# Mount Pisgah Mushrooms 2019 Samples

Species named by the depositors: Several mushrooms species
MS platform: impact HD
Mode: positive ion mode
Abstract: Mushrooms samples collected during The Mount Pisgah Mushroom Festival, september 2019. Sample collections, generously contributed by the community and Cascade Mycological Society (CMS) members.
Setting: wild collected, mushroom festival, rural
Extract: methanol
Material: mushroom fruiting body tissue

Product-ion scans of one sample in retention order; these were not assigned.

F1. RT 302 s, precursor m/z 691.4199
191.0859 4
329.1642 13
335.1776 6
353.1929 4
357.1948 100
358.1979 26

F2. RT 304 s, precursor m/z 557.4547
86.0680 35
105.0422 56
121.0721 23
122.0710 36
123.0311 90
124.0153 100
136.0384 49
137.0396 36
140.0414 16
147.0213 17
151.1258 16
154.9884 19
168.0457 17
177.0328 27
219.0838 19
227.1103 17
233.0401 28
238.1647 19
245.2135 17
265.1913 23
302.2561 17
319.2133 16
335.1836 21
396.3098 17
473.1863 32
554.3263 29
555.3073 42
557.4537 24

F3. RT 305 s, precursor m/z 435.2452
67.0225 7
81.0401 23
83.0566 7
93.0418 11
95.0575 36
98.9568 78
105.0428 9
107.0592 10
109.0745 21
119.0606 7
121.0770 11
123.0930 11
133.0777 12
135.0932 9
137.1096 7
147.0949 10
149.1105 10
151.1262 6
154.9887 86
161.1122 9
163.1273 7
173.0004 16
175.1276 9
245.2110 16
263.2234 29
264.2264 6
337.2637 100
338.2672 28

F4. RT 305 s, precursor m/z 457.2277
67.0234 3
81.0397 6
95.0590 4
109.0749 2
119.0606 3
120.9408 9
121.0768 3
135.0931 3
137.0365 2
139.0150 4
147.0975 3
149.1097 2
161.1089 2
175.1215 2
176.9737 4
194.9840 32
201.0752 2
201.1479 2
263.2227 2
337.2644 57
338.2658 14
339.2702 3
359.2459 3
377.2563 12
378.2612 3
439.2171 11
440.2275 2
457.2274 100

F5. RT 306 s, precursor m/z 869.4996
98.9573 8
109.0743 4
121.0753 3
123.0903 4
131.0269 3
137.1075 5
154.9884 40
155.9905 3
165.1440 6
173.0012 9
217.0698 3
245.2105 17
246.2137 6
263.2232 53
264.2256 9
265.2284 6
319.2516 4
337.2636 100
338.2668 28
397.2393 5
417.2349 10
435.2788 3
457.2273 17
458.2292 5
473.1960 6
493.2520 7
493.2920 4
520.3595 4

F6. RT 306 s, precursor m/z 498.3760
144.0793 5
236.1339 100
237.1373 11
480.3634 16
481.3679 5
498.3751 73

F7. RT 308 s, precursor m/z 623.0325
289.9315 7
290.9144 5
331.9437 13
333.9392 5
351.9479 6
353.9447 5
373.9590 6
393.9639 20
413.9708 12
415.9664 14
455.9839 15
457.9792 6
475.9909 24
477.9851 34
478.9821 5
540.0041 92
541.0049 9
558.0150 27
623.0322 100

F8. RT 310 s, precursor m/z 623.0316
125.9671 4
289.9304 5
331.9443 9
351.9505 6
393.9632 16
395.9585 4
413.9708 13
415.9659 10
455.9818 14
457.9781 6
475.9904 17
477.9854 32
478.9858 4
540.0035 85
541.0052 8
558.0143 22
623.0317 100

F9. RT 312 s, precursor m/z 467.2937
67.0232 1
105.0431 1
109.0737 1
137.0356 1
143.0673 1
147.0970 1
154.0295 1
175.0206 1
183.0641 1
193.0331 1
205.0716 1
207.0828 1
221.0162 2
243.1182 1
243.1567 1
253.1800 1
263.2292 1
281.0343 1
319.1815 2
325.1517 1
337.1958 2
338.1951 1
365.1613 1
380.3842 1
464.2758 1
465.2174 2
465.2780 13
467.2930 100

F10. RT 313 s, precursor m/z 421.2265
81.0419 3
86.0691 3
120.9411 2
141.0665 5
146.9590 55
147.9628 2
154.9888 2
203.0265 10
221.0386 31
222.0414 4
321.1325 64
322.1349 6
421.2263 100

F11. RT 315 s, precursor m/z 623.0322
289.9316 5
290.9160 4
291.9265 4
331.9452 10
351.9515 9
353.9458 4
393.9632 17
413.9696 9
415.9672 8
455.9843 14
457.9808 5
475.9889 15
477.9859 31
540.0038 83
541.0052 9
558.0153 28
623.0317 100

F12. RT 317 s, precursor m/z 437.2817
81.0408 10
98.9573 8
114.0295 6
128.0462 8
130.0624 19
135.0941 5
137.0361 5
138.0315 5
140.0469 16
142.0258 23
142.0634 27
154.9884 15
156.0434 14
158.0598 75
162.0570 5
168.0453 15
173.0005 6
184.0417 20
186.0560 100
188.0714 6
202.0545 9
337.2625 13
339.2795 5
378.2903 14
396.3040 10
414.3105 14
424.3021 13
437.2786 14

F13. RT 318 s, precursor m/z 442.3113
86.0318 3
112.0492 4
114.0291 8
128.0467 5
130.0615 9
140.0468 10
142.0267 20
142.0636 15
156.0441 17
158.0596 59
159.0633 5
162.0547 4
168.0453 15
174.0558 5
184.0408 12
186.0568 100
187.0612 11
188.0730 7
202.0529 4
265.2397 3
378.2905 3
396.3013 7
397.3047 3
406.2872 4
414.3144 8
424.3008 11
442.3095 7

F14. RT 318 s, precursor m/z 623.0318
274.9210 4
289.9304 5
290.9136 4
331.9431 9
351.9497 5
353.9467 5
373.9539 4
393.9640 16
413.9690 8
415.9656 10
455.9819 16
457.9789 5
475.9885 17
477.9860 33
540.0038 84
541.0095 9
558.0155 25
623.0316 100

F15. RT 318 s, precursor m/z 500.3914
144.0788 5
236.1342 100
237.1367 15
319.1871 3
337.1961 7
482.3824 12
500.3922 48

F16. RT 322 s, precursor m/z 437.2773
95.0576 31
97.0739 13
98.9562 45
105.0424 8
107.0592 14
109.0749 20
111.0542 12
121.0755 33
123.0930 12
133.0776 11
135.0933 20
139.0159 85
147.0945 11
149.1123 12
154.9886 100
159.0985 8
161.1118 11
163.1275 10
173.0003 15
177.0345 12
181.0289 18
205.0692 13
247.2289 8
265.2386 14
337.2643 16
339.2798 98
340.2850 22
437.2828 69

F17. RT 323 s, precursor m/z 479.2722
86.0658 9
109.0758 6
124.9131 20
133.0786 7
147.0939 5
158.9845 4
213.0755 5
215.0015 7
253.0746 5
327.1415 8
337.2583 8
379.2817 7
393.1929 7
394.3979 7
461.1881 5
461.2520 5
463.2178 38
465.4748 5
477.2568 75
479.2720 100

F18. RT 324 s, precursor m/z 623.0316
289.9306 5
331.9461 9
351.9504 5
393.9616 17
395.9572 4
413.9715 13
415.9678 10
455.9810 16
457.9832 5
475.9870 21
477.9850 34
540.0039 88
541.0045 10
558.0139 30
623.0308 100

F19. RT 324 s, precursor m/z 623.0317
289.9303 5
331.9418 10
351.9514 5
353.9461 4
393.9631 17
413.9733 10
415.9646 10
455.9821 13
457.9757 4
475.9888 18
477.9846 31
540.0039 85
541.0067 6
558.0148 26
623.0321 100

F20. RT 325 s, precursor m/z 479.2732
158.9836 3
203.0152 1
299.2236 2
461.1956 2
461.2633 2
477.2557 46
479.2722 100

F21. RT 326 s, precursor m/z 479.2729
158.9830 2
414.1663 1
459.2494 1
461.2611 7
462.2623 2
477.2570 44
479.2718 100

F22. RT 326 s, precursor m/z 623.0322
269.9232 4
289.9314 6
323.1878 17
331.9423 11
341.1993 19
351.9501 6
352.9358 4
393.9631 19
413.9719 11
415.9686 9
455.9838 14
457.9782 7
475.9906 16
477.9864 34
540.0042 88
541.0053 8
558.0138 24
623.0326 100

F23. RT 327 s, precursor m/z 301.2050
91.0254 5
105.0433 9
109.0747 13
117.0448 32
118.0512 4
129.0455 5
131.0613 43
132.0645 5
133.0774 100
134.0807 12
143.0630 19
145.0778 11
147.0947 12
155.0642 3
157.0807 8
159.0955 45
160.0986 4
169.0803 3
171.0957 5
173.1121 40
174.1168 4
185.1138 23
187.1299 3
199.1290 7
211.1301 4
223.1317 4
255.1972 4
301.2065 3

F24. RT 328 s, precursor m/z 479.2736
158.9840 3
203.0138 2
223.0552 6
299.2215 3
337.2650 2
393.1912 2
394.3989 2
414.1621 2
477.2567 46
479.2713 100

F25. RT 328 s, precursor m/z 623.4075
289.9307 7
331.9446 9
351.9514 7
393.9638 16
413.9708 13
415.9667 13
455.9804 17
457.9801 8
475.9892 18
477.9850 35
540.0041 100
541.0073 9
558.0154 32

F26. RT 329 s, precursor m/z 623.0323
269.9239 4
289.9317 6
331.9442 10
333.9404 4
351.9519 8
353.9464 5
391.9684 4
393.9628 20
413.9706 10
415.9670 13
455.9829 16
457.9780 4
475.9898 24
477.9857 39
478.9806 5
540.0042 100
541.0065 10
558.0163 29
559.0182 5
623.0322 89

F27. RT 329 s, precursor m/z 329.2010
145.0425 4
157.0432 5
171.0603 17
172.0649 3
187.0927 100
188.0969 11
199.0943 11
209.1159 5
213.1102 24
226.1189 3
227.1265 15
269.1761 7

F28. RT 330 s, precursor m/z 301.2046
81.0406 5
91.0263 5
95.0574 5
105.0432 10
107.0602 3
109.0746 16
117.0451 15
123.0912 3
129.0460 6
131.0612 43
133.0774 100
134.0811 12
135.0933 5
143.0621 12
147.0965 10
157.0802 3
159.0954 20
161.1075 4
171.0970 7
173.1121 32
185.1130 8
187.1298 4
197.1168 5
199.1293 7
253.1819 4
255.1931 12
256.2036 5

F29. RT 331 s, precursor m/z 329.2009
109.0740 5
131.0606 4
145.0407 6
147.0582 8
149.0742 17
157.0419 4
159.0965 4
171.0597 25
171.0951 3
172.0634 5
175.0926 6
187.0925 100
188.0962 8
189.1061 4
199.0935 11
201.1113 4
209.1164 3
213.1096 23
214.1150 5
226.1198 4
227.1257 11
269.1782 6
271.1918 19
272.1975 5

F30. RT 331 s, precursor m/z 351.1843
84.9336 37
148.0643 37
159.0941 36
351.1853 100

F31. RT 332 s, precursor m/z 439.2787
95.0578 10
105.0420 6
107.0590 11
119.0614 5
121.0745 8
123.0927 6
133.0778 6
139.0153 100
140.0194 14
147.0935 5
149.1096 9
153.0314 8
161.1108 7
167.0498 7
177.0353 9
177.1435 6
179.0493 7
181.0307 18
189.1435 5
193.0677 6
203.1637 14
207.0843 5
233.1015 6
257.2119 6
283.2504 6
397.2672 9
437.1815 5
437.2594 5

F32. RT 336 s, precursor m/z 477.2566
86.0672 4
105.0442 3
124.9137 5
135.0937 4
138.0398 2
139.0152 3
145.0043 17
146.0101 3
158.9848 4
177.0339 25
178.0379 22
179.0406 4
189.0350 3
207.0872 3
241.0295 6
251.0351 3
300.2237 2
419.2149 2
459.2404 4
460.2502 3
461.1960 3
462.1990 2
474.3488 4
475.2411 6
477.2566 100

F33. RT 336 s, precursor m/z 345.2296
95.0600 3
98.9474 3
147.0172 3
175.0917 12
175.1296 3
189.1109 5
261.0581 3
285.2062 3
345.2296 100

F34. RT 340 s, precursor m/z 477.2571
91.0251 1
95.0581 2
105.0442 3
109.0722 2
135.0933 3
137.0367 3
139.0146 10
139.0863 1
140.0232 1
151.0117 1
158.9846 4
178.0359 1
179.0495 1
181.0319 2
193.0704 1
203.0167 1
205.0662 1
220.0815 2
251.0303 1
297.2074 4
299.2165 2
461.1972 4
475.2417 10
477.2578 100

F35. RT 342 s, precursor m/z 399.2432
86.0685 7
107.0587 3
121.0772 3
162.0335 2
381.2344 19
382.2343 3
399.2435 100

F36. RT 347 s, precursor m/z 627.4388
325.2036 100
326.2068 25
343.2153 21
344.2186 5

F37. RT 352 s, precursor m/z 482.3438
90.0258 4
97.9968 5
124.0502 5
142.0624 12
184.0784 14
185.0810 3
202.0896 100
203.0898 14
220.1011 7
394.3948 4
479.2570 4
480.2763 4

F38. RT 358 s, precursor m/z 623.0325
125.9674 4
289.9290 6
329.9491 5
331.9445 9
351.9513 6
393.9636 20
413.9705 13
415.9653 12
455.9852 15
475.9900 22
477.9845 33
540.0040 96
541.0072 9
558.0157 31
623.0319 100

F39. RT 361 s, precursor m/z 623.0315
289.9301 5
325.2010 19
331.9434 8
341.1973 11
351.9536 6
353.9461 4
373.9556 4
393.9641 17
413.9711 10
415.9659 8
455.9841 15
457.9809 4
475.9887 18
477.9839 34
540.0039 84
541.0070 8
558.0148 29
623.0317 100

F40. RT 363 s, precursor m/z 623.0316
289.9309 6
329.9448 5
331.9424 11
351.9472 8
353.9484 6
373.9567 4
391.9683 4
393.9632 17
413.9709 14
415.9662 12
455.9816 23
457.9801 7
475.9882 20
477.9853 37
478.9815 5
540.0034 98
541.0057 10
558.0149 33
623.0328 100

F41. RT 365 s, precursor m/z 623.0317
269.9225 4
289.9307 6
331.9430 10
351.9535 8
353.9453 5
393.9636 18
395.9597 4
413.9720 10
415.9673 14
455.9828 15
457.9778 4
475.9875 19
477.9858 28
540.0033 87
541.0079 7
558.0151 31
623.0320 100

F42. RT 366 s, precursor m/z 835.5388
95.0579 4
123.0906 3
184.0544 3
239.2215 9
263.2231 8
313.2632 4
437.1862 8
575.5020 100
576.4507 4
576.5056 53
577.5132 11

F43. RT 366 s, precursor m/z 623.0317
269.9271 4
289.9299 6
290.9152 5
329.9507 4
331.9435 11
351.9518 9
353.9474 5
373.9582 6
393.9621 17
395.9611 4
413.9699 14
415.9649 12
455.9827 20
457.9780 6
475.9899 25
477.9852 32
540.0042 86
541.0082 11
558.0158 30
623.0320 100

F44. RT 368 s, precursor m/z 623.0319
289.9327 7
331.9424 8
333.9389 4
351.9516 6
373.9585 4
393.9639 19
413.9703 13
415.9672 13
455.9812 16
457.9876 5
475.9883 18
477.9861 35
478.9819 4
540.0048 92
541.0051 10
558.0142 29
559.0213 4
623.0316 100

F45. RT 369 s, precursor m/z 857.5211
283.0070 100
284.0091 5
575.5023 16
576.5069 10
577.5067 3
597.4854 9
857.5206 25

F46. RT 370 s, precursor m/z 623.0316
289.9311 5
331.9428 7
351.9519 6
353.9472 5
393.9639 21
413.9715 12
415.9675 11
455.9810 15
457.9757 6
475.9895 21
477.9862 33
540.0041 100
541.0090 9
558.0134 31
623.0316 94

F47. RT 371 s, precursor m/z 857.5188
283.0064 100
284.0060 4
575.5030 16
576.5037 9
597.4817 7
598.4905 4
857.5179 24

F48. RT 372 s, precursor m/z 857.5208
283.0069 100
284.0053 6
575.5079 17
576.5056 11
597.4830 5
857.5203 24

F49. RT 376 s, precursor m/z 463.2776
81.0400 1
83.0566 1
86.0674 1
109.0729 1
121.0763 1
122.0772 1
123.0896 1
137.1088 1
139.0161 3
140.0190 1
145.0015 1
158.9836 16
159.9876 1
165.0340 1
177.0364 2
203.0115 1
204.0222 1
205.0319 1
205.0704 1
207.0854 1
223.0465 1
258.0740 1
273.0124 1
355.2116 2
419.2517 3
420.2581 1
461.2589 3
463.2763 100

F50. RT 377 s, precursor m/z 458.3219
81.0403 13
83.0570 4
93.0406 8
95.0594 11
109.0734 12
121.0728 5
123.0918 11
139.0157 100
140.0196 8
149.1091 9
153.0285 4
158.9846 33
163.1271 4
165.0351 7
167.0501 7
175.0579 6
175.1302 4
177.0353 4
179.0479 7
181.0313 12
181.0596 5
182.0353 4
184.9585 5
193.0685 9
205.0664 6
207.0856 9
337.2631 8
455.3147 4

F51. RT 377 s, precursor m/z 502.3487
81.0407 25
86.0670 17
109.0740 12
121.0747 21
135.0931 12
139.0154 100
149.1096 20
153.0391 13
177.1456 20
181.0305 18
201.0833 14
207.0810 12
317.2056 12
399.2883 18
